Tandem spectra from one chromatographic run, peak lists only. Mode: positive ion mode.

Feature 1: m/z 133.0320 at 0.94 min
119.035 (100.0) 104.909 (4.1) 92.024 (17.2)

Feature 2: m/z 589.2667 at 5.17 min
553.243 (6.4) 529.245 (10.3) 466.230 (5.3)
464.216 (4.6) 303.137 (12.8) 285.126 (5.3)
270.132 (22.6) 269.129 (100.0) 243.118 (4.8)
241.133 (4.9)

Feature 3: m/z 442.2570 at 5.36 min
307.052 (2.1) 288.252 (2.1) 271.247 (14.6)
270.244 (100.0) 259.134 (1.8) 253.234 (2.3)
252.231 (3.4) 228.234 (4.5) 211.226 (2.5)
210.223 (34.1)

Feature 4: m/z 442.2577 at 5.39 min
271.249 (17.2) 270.243 (100.0) 252.237 (9.3)
211.226 (4.2) 210.222 (57.0) 189.129 (5.2)

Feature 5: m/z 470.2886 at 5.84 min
410.265 (4.2) 300.281 (3.8) 299.279 (24.1)
298.276 (100.0) 280.264 (4.5) 256.265 (7.6)
239.256 (6.6) 238.254 (40.6) 149.134 (2.1)
119.086 (2.0)

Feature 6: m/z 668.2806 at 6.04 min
589.221 (3.7) 435.214 (3.2) 397.030 (9.2)
379.021 (8.1) 366.036 (3.0) 322.993 (11.5)
287.251 (3.3) 286.248 (18.9) 285.243 (100.0)
261.038 (3.0)

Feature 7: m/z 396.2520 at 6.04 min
377.233 (6.0) 322.214 (9.7) 255.233 (5.4)
244.261 (5.3) 242.248 (32.7) 225.241 (16.4)
224.239 (100.0) 155.012 (4.9) 109.098 (6.7)
98.985 (4.6)

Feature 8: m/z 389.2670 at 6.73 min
389.267 (100.0) 371.255 (6.2) 131.088 (5.3)

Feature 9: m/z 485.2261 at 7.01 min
485.229 (25.6) 483.360 (7.1) 482.359 (12.8)
394.181 (17.7) 393.178 (100.0) 311.258 (28.9)
198.974 (88.4) 184.074 (33.6) 124.937 (8.0)
104.106 (42.9)

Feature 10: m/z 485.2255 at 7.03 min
485.225 (21.2) 482.359 (11.4) 394.184 (14.9)
393.179 (74.1) 311.258 (28.9) 198.975 (100.0)
184.074 (28.3) 155.010 (12.8) 125.000 (8.2)
104.107 (25.0)

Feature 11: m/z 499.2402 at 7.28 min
499.242 (30.7) 409.195 (4.6) 408.199 (14.1)
407.194 (100.0) 325.271 (14.8) 313.278 (9.4)
257.019 (5.8) 199.978 (6.0) 198.975 (87.0)
104.105 (7.8)

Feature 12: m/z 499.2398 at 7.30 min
499.244 (23.3) 423.188 (5.2) 409.195 (6.4)
408.196 (25.7) 407.193 (92.5) 325.275 (8.0)
216.985 (8.1) 198.975 (100.0) 184.074 (12.9)
124.938 (10.3)

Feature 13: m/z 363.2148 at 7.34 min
363.214 (100.0) 361.243 (21.3) 361.185 (4.3)
122.979 (7.1) 104.968 (4.0)

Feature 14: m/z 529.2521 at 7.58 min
529.250 (29.8) 438.206 (19.2) 437.205 (100.0)
354.300 (2.4) 342.309 (8.4) 341.307 (21.1)
216.985 (5.8) 198.975 (66.0) 155.013 (3.0)
98.983 (2.4)

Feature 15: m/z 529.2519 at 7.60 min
529.252 (42.4) 438.207 (20.8) 437.205 (100.0)
342.310 (8.3) 341.307 (30.7) 216.987 (5.8)
199.978 (3.5) 198.975 (83.9) 173.022 (3.4)
155.012 (3.4)

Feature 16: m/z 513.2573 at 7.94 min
513.258 (36.7) 423.218 (3.2) 422.213 (27.2)
421.209 (91.4) 216.984 (6.8) 209.077 (2.2)
199.979 (2.4) 198.975 (100.0) 124.935 (3.0)
104.106 (2.5)

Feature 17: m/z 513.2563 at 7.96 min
513.255 (39.0) 437.200 (6.1) 422.214 (26.7)
421.210 (100.0) 267.123 (3.5) 216.987 (4.9)
199.982 (5.6) 198.975 (99.0) 124.937 (5.1)
123.118 (3.4)

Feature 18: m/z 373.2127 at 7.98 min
373.211 (100.0) 371.163 (5.5)

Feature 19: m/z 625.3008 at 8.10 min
625.302 (100.0) 623.032 (23.1) 622.028 (91.8)
566.288 (9.8) 565.282 (18.8) 553.277 (10.8)
552.275 (26.3) 540.006 (11.5) 479.244 (5.5)
477.990 (4.3)

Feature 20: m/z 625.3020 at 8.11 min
625.302 (87.6) 623.031 (25.1) 622.029 (100.0)
566.287 (9.1) 565.282 (20.3) 553.276 (10.0)
552.274 (30.1) 540.007 (12.4) 479.246 (7.3)
477.992 (6.5)

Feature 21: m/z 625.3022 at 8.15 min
625.302 (20.8) 623.032 (25.2) 622.028 (100.0)
566.284 (3.5) 565.286 (4.0) 558.016 (4.4)
552.273 (6.1) 540.006 (11.6) 477.988 (4.8)
393.971 (3.2)

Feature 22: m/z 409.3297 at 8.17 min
409.330 (100.0) 407.201 (1.6) 349.214 (6.3)

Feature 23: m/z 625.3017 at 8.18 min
625.302 (24.5) 623.032 (25.5) 622.029 (100.0)
566.285 (3.6) 565.282 (5.7) 558.015 (4.6)
553.277 (3.7) 552.273 (8.0) 540.006 (14.0)
477.991 (4.1)

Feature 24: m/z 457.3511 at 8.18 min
457.352 (100.0) 457.300 (5.2)

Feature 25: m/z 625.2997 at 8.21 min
623.032 (24.4) 622.029 (100.0) 566.250 (3.3)
565.248 (4.5) 558.016 (3.5) 541.009 (3.3)
540.006 (12.8) 538.255 (5.8) 477.992 (5.3)
393.972 (3.4)

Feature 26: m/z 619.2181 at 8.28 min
619.218 (20.4) 558.016 (32.6) 540.007 (100.0)
534.224 (31.4) 532.212 (21.7) 477.990 (38.5)
475.994 (20.1) 474.241 (32.3) 472.229 (28.5)
393.974 (20.4)

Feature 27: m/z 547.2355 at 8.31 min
547.234 (100.0) 545.511 (2.9) 545.406 (5.2)
545.223 (6.5) 529.484 (3.7) 528.481 (7.2)
506.230 (4.9) 505.225 (16.3) 474.243 (4.5)
345.238 (3.9)

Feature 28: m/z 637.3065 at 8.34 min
637.309 (18.8) 582.361 (22.7) 582.248 (26.3)
581.360 (100.0) 581.243 (81.8) 526.181 (7.0)
525.179 (36.1) 469.124 (7.4) 393.086 (25.6)
337.025 (35.1)

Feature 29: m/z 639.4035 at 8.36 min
639.402 (100.0) 621.391 (3.3) 583.368 (4.4)
582.366 (12.0) 582.250 (3.9) 581.361 (43.8)
581.243 (13.7) 525.178 (6.6) 393.088 (5.4)
337.025 (5.1)

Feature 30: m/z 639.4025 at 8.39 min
639.403 (100.0) 583.366 (3.7) 582.366 (20.2)
581.361 (40.5) 581.242 (6.1) 393.086 (3.6)
149.098 (2.4) 147.081 (2.8) 135.079 (2.5)
109.101 (8.1)

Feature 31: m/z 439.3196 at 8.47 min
439.317 (100.0) 437.194 (17.6)

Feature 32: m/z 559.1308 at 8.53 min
559.131 (100.0) 557.297 (2.9) 535.229 (6.0)
533.216 (3.1) 519.241 (3.4) 517.286 (6.6)
517.221 (5.0) 357.070 (3.2) 195.003 (2.9)
123.116 (5.4)

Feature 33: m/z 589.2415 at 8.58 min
589.244 (39.7) 587.228 (13.3) 565.280 (6.8)
534.261 (20.8) 533.254 (100.0) 529.223 (6.9)
505.221 (11.6) 461.233 (7.1) 460.229 (10.2)
447.217 (7.3)

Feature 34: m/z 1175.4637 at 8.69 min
593.270 (1.2) 592.260 (4.0) 591.258 (14.3)
590.248 (27.4) 589.244 (78.2) 588.233 (40.8)
587.229 (100.0)

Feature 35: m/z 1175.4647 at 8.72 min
593.274 (1.1) 592.261 (5.1) 591.257 (16.6)
590.248 (35.3) 589.244 (100.0) 588.232 (27.8)
587.229 (69.3)

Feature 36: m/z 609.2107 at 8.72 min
609.210 (100.0) 607.248 (18.1) 535.211 (21.9)
534.195 (14.3) 533.195 (24.9) 502.232 (18.6)
351.304 (24.2) 142.939 (16.9) 116.069 (14.8)
115.087 (60.1)

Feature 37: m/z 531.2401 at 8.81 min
531.240 (100.0) 508.278 (7.1) 507.276 (49.0)
506.235 (10.6) 472.229 (6.7) 463.292 (5.8)
447.219 (25.1) 435.255 (23.3) 434.245 (5.9)
433.205 (9.2)

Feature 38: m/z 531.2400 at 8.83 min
531.241 (100.0) 508.281 (8.7) 507.275 (63.8)
506.234 (16.3) 463.288 (8.9) 461.236 (8.6)
447.218 (22.4) 435.256 (30.2) 434.245 (9.2)
433.206 (8.9)

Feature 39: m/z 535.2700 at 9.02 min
535.269 (36.1) 533.254 (100.0) 532.249 (3.5)
507.277 (1.6) 461.266 (3.1) 460.266 (4.9)
447.221 (2.1) 445.239 (1.5) 435.254 (1.3)
282.279 (1.5)

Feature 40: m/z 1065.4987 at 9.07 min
535.261 (6.6) 534.258 (36.8) 533.255 (100.0)
532.243 (24.7) 531.239 (50.7)

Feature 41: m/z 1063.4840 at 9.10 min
535.262 (2.3) 534.258 (12.7) 533.253 (40.3)
532.243 (36.6) 531.240 (100.0) 529.224 (1.1)

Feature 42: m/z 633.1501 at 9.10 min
633.150 (100.0) 631.465 (2.0) 576.207 (1.6)
575.204 (2.1) 492.478 (3.8) 357.068 (2.1)
264.266 (2.0) 225.054 (1.7) 197.080 (1.7)
145.050 (1.9)

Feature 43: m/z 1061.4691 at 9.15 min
535.260 (1.1) 534.258 (6.6) 533.254 (24.5)
532.243 (34.1) 531.239 (100.0) 530.227 (21.5)
529.224 (45.8)

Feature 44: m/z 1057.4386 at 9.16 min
534.257 (2.4) 533.252 (12.6) 532.243 (27.1)
531.239 (95.4) 530.227 (35.0) 529.224 (100.0)

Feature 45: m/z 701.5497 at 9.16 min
701.549 (100.0) 699.974 (3.4) 699.534 (2.4)
699.474 (3.6) 575.203 (4.3) 573.194 (2.8)
184.073 (2.4) 152.039 (1.8)

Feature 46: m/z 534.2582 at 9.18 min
534.258 (9.9) 532.243 (62.3) 531.239 (100.0)
503.244 (2.1) 461.266 (2.5) 460.262 (6.4)
459.253 (8.2) 458.246 (14.0) 444.231 (3.1)
443.223 (3.7)

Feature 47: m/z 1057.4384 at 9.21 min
534.255 (1.1) 533.253 (4.7) 532.243 (10.2)
531.238 (34.8) 530.228 (34.4) 529.224 (100.0)

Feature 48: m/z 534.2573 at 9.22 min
534.258 (13.8) 532.243 (59.5) 531.238 (100.0)
518.233 (2.6) 460.262 (5.5) 459.251 (7.6)
458.245 (14.4) 445.236 (2.3) 444.229 (2.3)
443.222 (4.5)

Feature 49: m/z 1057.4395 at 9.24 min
534.257 (1.9) 533.253 (6.6) 532.242 (8.0)
531.238 (29.6) 530.227 (36.7) 529.224 (100.0)

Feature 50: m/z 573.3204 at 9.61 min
573.319 (100.0) 571.443 (3.7) 509.360 (6.9)
492.354 (5.3) 491.351 (18.3) 477.330 (4.9)
476.325 (11.7) 223.072 (10.7) 126.944 (25.8)
125.936 (11.6)

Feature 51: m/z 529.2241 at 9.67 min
529.224 (100.0) 510.492 (9.8) 458.248 (8.1)
457.238 (8.1) 456.234 (14.4) 442.214 (5.5)
441.209 (4.5) 288.290 (4.5) 270.280 (18.4)
190.902 (11.7)

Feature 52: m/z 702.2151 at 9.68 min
700.497 (58.4) 699.491 (80.5) 534.414 (51.3)
371.099 (42.9) 359.030 (45.1) 355.071 (100.0)
299.061 (52.4) 285.013 (32.5) 225.045 (28.9)
223.064 (33.7)

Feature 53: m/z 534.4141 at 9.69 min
534.413 (98.2) 532.241 (53.7) 531.238 (100.0)
518.228 (4.4) 460.263 (7.3) 459.253 (10.5)
458.248 (11.6) 443.222 (4.7) 320.222 (10.1)
282.279 (6.1)

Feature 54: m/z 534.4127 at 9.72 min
534.411 (100.0) 532.241 (29.3) 531.240 (49.3)
460.264 (4.9) 459.252 (3.6) 458.247 (8.5)
365.109 (2.7) 320.221 (7.4) 282.278 (5.2)
184.890 (4.3)

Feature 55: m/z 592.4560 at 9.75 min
592.454 (100.0) 590.448 (1.2) 590.247 (2.9)
589.244 (3.9) 535.442 (1.1) 335.239 (3.2)
334.236 (21.7) 284.821 (1.1) 281.212 (1.9)
184.890 (1.5)

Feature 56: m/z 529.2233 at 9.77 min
529.225 (100.0) 511.493 (11.0) 510.489 (16.1)
492.478 (12.6) 458.252 (9.1) 456.230 (14.6)
270.279 (33.0) 252.269 (13.9) 190.902 (9.5)
184.890 (9.3)

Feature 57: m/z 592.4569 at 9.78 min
592.455 (100.0) 590.255 (7.6) 589.240 (10.3)
545.253 (3.0) 513.231 (4.1) 485.231 (4.8)
335.241 (5.6) 334.238 (28.0) 284.813 (5.1)
281.211 (2.9)

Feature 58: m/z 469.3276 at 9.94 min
469.328 (100.0) 467.549 (3.1) 466.537 (6.1)
410.313 (4.6) 409.307 (20.9) 104.992 (65.0)

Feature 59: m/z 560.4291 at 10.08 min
560.430 (100.0) 503.410 (2.2) 334.237 (2.3)
333.222 (2.6) 332.223 (9.7) 284.815 (2.9)
184.887 (2.2) 158.965 (4.7) 90.975 (2.3)
80.948 (2.0)

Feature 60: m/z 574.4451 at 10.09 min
574.444 (100.0) 571.472 (5.4) 571.426 (13.1)
347.096 (7.1) 343.205 (8.6) 334.236 (8.8)
284.813 (6.1) 200.950 (5.4) 106.049 (5.8)
90.976 (6.1)

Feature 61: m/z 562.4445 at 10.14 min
562.444 (100.0) 560.429 (13.9) 559.517 (1.6)
429.335 (2.2) 332.219 (2.2) 320.220 (6.7)
264.270 (1.4) 226.953 (1.6) 184.889 (1.8)
158.964 (2.5)

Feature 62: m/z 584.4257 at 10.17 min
584.427 (100.0) 511.216 (2.2) 356.217 (2.6)
343.206 (15.6) 342.203 (75.3) 284.812 (2.4)
264.270 (4.7) 190.902 (2.4) 144.002 (1.7)
80.948 (2.0)

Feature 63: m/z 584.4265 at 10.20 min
584.428 (100.0) 357.217 (2.6) 356.221 (12.1)
344.205 (2.1) 343.211 (11.0) 342.203 (61.4)
264.269 (8.5) 252.269 (2.2) 144.004 (2.8)
80.947 (5.8)

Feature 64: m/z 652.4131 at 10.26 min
650.403 (62.4) 586.435 (7.7) 585.431 (38.3)
584.427 (100.0) 483.344 (5.8) 412.205 (7.7)
356.219 (13.5) 347.093 (8.6) 308.258 (10.4)
280.263 (12.6)

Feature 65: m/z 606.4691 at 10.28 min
606.470 (100.0) 604.490 (4.8) 603.507 (2.5)
603.409 (3.9) 588.464 (4.3) 519.446 (2.6)
368.191 (2.9) 364.245 (9.9) 332.223 (3.0)
128.032 (5.4)

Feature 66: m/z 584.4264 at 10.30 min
584.427 (100.0) 358.224 (2.1) 357.223 (16.0)
356.219 (83.5) 342.264 (1.1) 342.203 (3.3)
273.183 (2.1) 144.004 (1.3) 120.003 (1.5)
106.050 (1.3)

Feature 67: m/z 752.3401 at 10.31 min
750.571 (1.4) 749.570 (1.5) 685.354 (1.1)
684.353 (2.0) 586.434 (7.3) 585.429 (33.6)
584.426 (100.0) 493.328 (1.2) 357.222 (3.5)
356.219 (15.0)

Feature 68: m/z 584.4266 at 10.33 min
584.426 (100.0) 358.227 (2.3) 357.222 (14.9)
356.219 (84.5) 347.095 (1.7) 342.268 (2.6)
342.201 (7.0) 273.182 (3.1) 145.983 (1.7)
106.049 (2.5)

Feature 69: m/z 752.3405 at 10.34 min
749.558 (1.8) 685.357 (1.8) 684.355 (3.3)
681.493 (1.8) 588.464 (1.8) 586.431 (4.6)
585.431 (30.5) 584.426 (100.0) 357.222 (2.6)
356.217 (16.4)

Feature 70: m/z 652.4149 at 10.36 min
652.414 (4.3) 650.405 (47.9) 586.437 (5.4)
585.431 (35.8) 584.426 (100.0) 413.216 (4.4)
412.211 (6.8) 357.225 (6.3) 356.221 (22.8)
347.098 (3.9)

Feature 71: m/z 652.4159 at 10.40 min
650.404 (41.1) 586.433 (8.5) 585.430 (32.0)
584.427 (100.0) 582.420 (11.0) 581.418 (26.3)
412.210 (13.5) 357.223 (6.6) 356.218 (29.0)
90.976 (5.1)

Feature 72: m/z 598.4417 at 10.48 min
598.442 (100.0) 370.236 (0.8) 358.222 (1.2)
357.222 (12.3) 356.219 (59.3) 287.196 (1.8)
145.982 (0.7) 144.006 (0.8) 120.006 (0.7)

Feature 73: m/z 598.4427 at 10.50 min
598.442 (100.0) 374.230 (0.7) 370.234 (1.4)
358.225 (1.5) 357.222 (13.8) 356.219 (66.9)
342.203 (0.7) 287.198 (1.4) 144.003 (1.4)
120.003 (1.0)

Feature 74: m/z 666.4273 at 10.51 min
601.449 (1.5) 600.446 (7.4) 599.445 (40.6)
598.442 (100.0) 370.237 (1.7) 357.223 (5.3)
356.219 (24.5) 287.199 (1.2) 158.966 (2.3)
123.043 (1.1)

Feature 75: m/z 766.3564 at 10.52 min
699.370 (1.8) 698.367 (2.9) 600.452 (6.9)
599.445 (39.2) 598.443 (100.0) 357.222 (2.2)
356.219 (12.7) 226.952 (2.9)

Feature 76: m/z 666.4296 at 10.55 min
664.419 (3.5) 600.450 (7.2) 599.446 (34.6)
598.442 (100.0) 357.223 (3.5) 356.218 (18.8)
284.816 (3.4) 226.952 (3.7) 158.963 (7.6)
90.977 (3.8)

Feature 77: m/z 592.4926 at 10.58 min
592.492 (100.0) 590.403 (1.6) 589.552 (2.8)
589.429 (1.4) 589.250 (1.5) 533.472 (4.6)
532.472 (12.3) 356.221 (2.9) 164.920 (2.5)
142.939 (1.1)

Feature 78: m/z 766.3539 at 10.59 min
698.362 (2.2) 600.446 (8.6) 599.446 (39.1)
598.442 (100.0) 357.222 (3.0) 356.219 (12.1)
226.953 (5.2) 158.964 (4.0)

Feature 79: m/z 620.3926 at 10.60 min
620.394 (100.0) 558.015 (4.3) 541.009 (2.6)
540.006 (14.0) 477.989 (5.7) 475.994 (2.6)
455.986 (3.4) 383.200 (3.7) 382.201 (20.0)
216.922 (3.4)

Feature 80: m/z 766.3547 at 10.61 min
633.398 (2.7) 600.449 (7.0) 599.443 (39.8)
598.443 (100.0) 362.926 (4.4) 356.220 (13.4)
226.951 (20.6) 216.923 (2.6) 158.964 (11.5)
90.977 (3.5)

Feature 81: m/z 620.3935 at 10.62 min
620.394 (100.0) 558.014 (2.6) 540.007 (9.1)
477.989 (5.2) 475.997 (3.0) 455.988 (2.7)
415.971 (2.1) 393.970 (2.8) 383.205 (5.1)
382.201 (18.9)

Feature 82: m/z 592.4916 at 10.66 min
592.490 (35.8) 590.475 (100.0) 532.470 (3.6)
348.253 (7.0) 226.953 (2.6) 218.921 (2.7)
164.922 (3.8) 158.964 (3.2) 142.940 (3.4)
90.975 (3.5)

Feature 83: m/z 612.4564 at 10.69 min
612.458 (100.0) 610.347 (5.9) 609.339 (10.9)
372.240 (2.3) 371.237 (13.3) 370.234 (63.3)
287.195 (2.5) 226.950 (1.7) 158.967 (2.1)
144.001 (1.6)

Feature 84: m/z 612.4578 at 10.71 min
612.457 (100.0) 610.340 (4.0) 609.340 (9.6)
372.242 (2.8) 371.238 (12.7) 370.233 (58.6)
287.197 (1.3) 175.037 (1.4) 144.005 (1.5)
120.005 (1.2)

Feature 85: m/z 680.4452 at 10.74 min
621.399 (17.4) 620.396 (34.5) 614.468 (8.4)
613.462 (34.4) 612.457 (100.0) 513.395 (9.3)
370.234 (26.9) 347.095 (8.8) 175.032 (6.8)
142.938 (23.2)

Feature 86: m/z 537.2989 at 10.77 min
535.326 (5.7) 535.277 (6.3) 200.952 (12.0)
144.936 (5.6) 142.939 (100.0) 132.989 (4.8)

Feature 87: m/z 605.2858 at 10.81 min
603.405 (4.0) 602.513 (4.3) 537.297 (2.1)
226.953 (2.0) 166.918 (3.2) 165.921 (2.1)
164.920 (100.0) 158.964 (3.7) 144.934 (2.9)
142.940 (15.0)

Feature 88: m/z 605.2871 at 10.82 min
603.472 (2.0) 603.410 (4.7) 602.525 (2.2)
377.160 (1.7) 284.814 (1.7) 166.917 (4.2)
165.922 (1.9) 164.921 (100.0) 142.939 (28.0)

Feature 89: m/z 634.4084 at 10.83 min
634.408 (100.0) 632.392 (17.4) 565.492 (2.6)
397.223 (5.9) 396.217 (24.4) 394.200 (3.1)
226.953 (14.0) 165.090 (2.7) 164.921 (7.0)
158.964 (11.2)

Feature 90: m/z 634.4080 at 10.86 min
634.410 (100.0) 632.393 (11.4) 631.560 (2.8)
422.197 (3.3) 397.220 (4.4) 396.217 (21.0)
394.202 (4.2) 226.954 (2.6) 164.922 (4.5)
158.965 (2.9)

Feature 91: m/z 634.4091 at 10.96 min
634.410 (100.0) 632.397 (3.3) 422.197 (2.4)
398.215 (1.4) 397.224 (5.7) 396.216 (22.8)
226.953 (2.3) 164.921 (2.8) 158.964 (1.9)
90.975 (1.2)

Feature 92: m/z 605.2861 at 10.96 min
603.460 (1.1) 603.410 (2.5) 547.490 (2.5)
546.486 (4.5) 537.299 (1.8) 200.954 (1.4)
166.917 (3.9) 164.921 (100.0) 160.952 (2.3)
142.939 (20.8)

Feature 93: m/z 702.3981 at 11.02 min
637.420 (3.0) 636.413 (14.0) 635.412 (41.3)
634.410 (100.0) 444.177 (2.6) 396.220 (7.6)
226.953 (11.7) 158.964 (2.9) 142.939 (6.9)
90.977 (2.4)

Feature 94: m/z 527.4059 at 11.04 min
527.399 (14.8) 301.208 (2.7) 299.195 (8.9)
287.197 (8.3) 274.184 (17.6) 273.181 (100.0)
226.953 (17.9) 184.887 (3.9) 158.965 (23.0)
90.976 (16.3)

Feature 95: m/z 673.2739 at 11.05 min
634.413 (10.9) 396.216 (3.9) 234.905 (2.5)
232.908 (37.4) 226.951 (2.7) 200.952 (6.2)
166.915 (3.3) 164.921 (100.0) 158.966 (2.2)
142.939 (24.3)

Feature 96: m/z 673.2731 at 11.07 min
634.410 (10.0) 396.215 (2.8) 232.908 (46.5)
226.954 (3.2) 200.954 (8.4) 166.915 (5.8)
165.921 (2.9) 164.921 (100.0) 158.965 (4.5)
142.939 (23.6)

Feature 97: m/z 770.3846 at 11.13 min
702.389 (7.0) 636.418 (7.4) 635.413 (43.5)
634.409 (100.0) 396.219 (3.2) 362.928 (9.3)
226.953 (31.7) 164.920 (23.3) 158.965 (9.2)
90.976 (3.3)

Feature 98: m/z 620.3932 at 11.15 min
620.393 (100.0) 540.006 (11.7) 537.295 (3.5)
477.988 (5.8) 383.205 (4.5) 382.202 (26.0)
347.094 (3.5) 226.953 (5.0) 158.965 (4.4)
142.939 (42.3)

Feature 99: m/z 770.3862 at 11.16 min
702.403 (9.4) 656.391 (3.6) 636.415 (12.9)
635.412 (32.1) 634.409 (100.0) 396.218 (3.7)
362.929 (6.3) 226.952 (51.8) 164.921 (27.2)
158.964 (10.4)

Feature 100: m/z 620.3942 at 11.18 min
620.395 (100.0) 558.016 (4.8) 540.007 (12.5)
477.992 (4.4) 475.996 (3.0) 382.203 (20.2)
164.921 (2.9) 158.965 (3.3) 144.937 (3.9)
142.939 (49.9)

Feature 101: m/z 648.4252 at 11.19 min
648.427 (100.0) 646.412 (15.0) 411.234 (3.2)
410.234 (14.9) 396.216 (2.8) 347.093 (3.0)
232.908 (5.0) 216.923 (6.1) 164.921 (32.1)
142.940 (7.4)

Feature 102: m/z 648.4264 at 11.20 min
648.426 (100.0) 646.408 (14.7) 411.236 (3.0)
410.233 (15.3) 347.101 (2.9) 232.909 (3.3)
226.951 (4.7) 164.921 (28.8) 158.965 (2.7)
142.939 (5.4)

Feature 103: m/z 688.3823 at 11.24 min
686.440 (10.2) 685.436 (19.2) 648.426 (8.5)
622.397 (16.5) 621.396 (47.8) 620.395 (100.0)
382.197 (7.5) 226.950 (15.1) 216.921 (9.4)
158.965 (10.4)

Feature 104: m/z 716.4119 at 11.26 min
650.427 (10.1) 649.429 (42.8) 648.425 (100.0)
410.233 (7.7) 347.094 (4.9) 232.908 (7.6)
226.953 (5.1) 164.922 (8.8) 158.966 (4.7)
142.939 (4.0)

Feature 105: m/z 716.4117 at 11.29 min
650.423 (15.0) 649.428 (37.5) 648.423 (100.0)
647.417 (2.8) 646.405 (4.6) 410.234 (3.2)
232.910 (5.8) 226.951 (7.1) 164.922 (6.2)
158.963 (4.7)

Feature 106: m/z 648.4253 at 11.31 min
648.426 (100.0) 646.412 (4.3) 436.212 (1.8)
411.235 (4.5) 410.232 (21.1) 396.219 (1.7)
347.097 (1.1) 226.953 (1.9) 164.922 (10.9)
142.939 (2.3)

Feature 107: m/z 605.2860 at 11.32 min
603.409 (2.6) 541.423 (2.5) 522.428 (1.9)
348.254 (2.4) 287.197 (4.1) 226.953 (3.3)
200.955 (11.0) 166.918 (2.6) 164.920 (100.0)
142.939 (22.4)

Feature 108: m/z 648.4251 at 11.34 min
648.424 (100.0) 646.406 (4.2) 436.215 (2.1)
412.230 (1.2) 411.236 (4.2) 410.232 (17.6)
396.211 (1.2) 347.098 (1.1) 164.922 (8.7)
142.939 (2.4)

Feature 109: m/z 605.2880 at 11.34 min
603.414 (2.4) 538.306 (2.0) 522.426 (2.4)
287.198 (7.7) 226.951 (1.7) 200.952 (11.0)
166.917 (6.1) 164.921 (100.0) 158.964 (2.4)
142.939 (18.8)

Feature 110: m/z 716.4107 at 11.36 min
651.435 (2.4) 650.431 (11.1) 649.428 (35.6)
648.424 (100.0) 646.408 (3.1) 410.230 (6.6)
232.908 (2.1) 226.954 (3.5) 164.922 (3.0)
158.963 (2.1)

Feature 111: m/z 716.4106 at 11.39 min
716.409 (2.9) 651.428 (4.3) 650.422 (11.7)
649.427 (40.3) 648.424 (100.0) 646.409 (3.7)
458.197 (2.6) 410.231 (4.0) 226.951 (5.9)
164.921 (3.2)

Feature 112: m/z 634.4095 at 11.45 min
634.409 (100.0) 632.392 (2.1) 422.198 (2.0)
397.220 (4.1) 396.216 (17.2) 362.928 (2.5)
227.956 (1.6) 226.952 (37.5) 158.965 (16.6)
90.976 (4.1)

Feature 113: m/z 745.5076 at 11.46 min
685.433 (7.1) 336.928 (8.6) 232.906 (9.7)
226.952 (20.9) 200.953 (15.3) 164.921 (22.6)
158.965 (8.2) 142.940 (4.3) 84.063 (6.5)
83.060 (100.0)

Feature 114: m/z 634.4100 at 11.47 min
634.410 (100.0) 632.392 (2.4) 397.217 (5.0)
396.216 (25.1) 362.924 (2.3) 294.936 (1.6)
227.958 (2.3) 226.953 (40.6) 158.965 (16.8)
90.976 (5.4)

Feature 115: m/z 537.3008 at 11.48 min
522.526 (4.6) 200.953 (18.9) 160.951 (8.1)
142.939 (100.0)

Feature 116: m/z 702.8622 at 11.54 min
637.408 (5.1) 636.416 (11.4) 635.413 (33.6)
634.409 (100.0) 430.913 (5.2) 362.929 (10.5)
294.941 (5.0) 226.952 (85.6) 158.964 (27.2)
90.977 (8.3)

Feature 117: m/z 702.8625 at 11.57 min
636.414 (13.3) 635.413 (28.5) 634.410 (75.6)
430.918 (4.7) 396.214 (4.8) 362.929 (11.2)
294.939 (3.0) 227.958 (4.5) 226.952 (100.0)
158.965 (22.8)

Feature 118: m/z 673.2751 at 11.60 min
634.407 (15.5) 604.402 (6.0) 396.222 (5.5)
232.910 (52.1) 226.953 (10.0) 200.951 (29.7)
166.915 (5.7) 164.921 (100.0) 158.963 (5.8)
142.939 (19.6)

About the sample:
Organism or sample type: Kyphosus hawaiiensis
MS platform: maXis
Study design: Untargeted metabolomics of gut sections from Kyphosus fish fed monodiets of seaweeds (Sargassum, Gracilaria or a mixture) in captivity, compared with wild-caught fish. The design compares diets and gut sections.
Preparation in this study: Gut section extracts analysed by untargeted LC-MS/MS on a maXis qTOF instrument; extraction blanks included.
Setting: farmed
Material: hindgut
Treatment: Sargassum diet
Title: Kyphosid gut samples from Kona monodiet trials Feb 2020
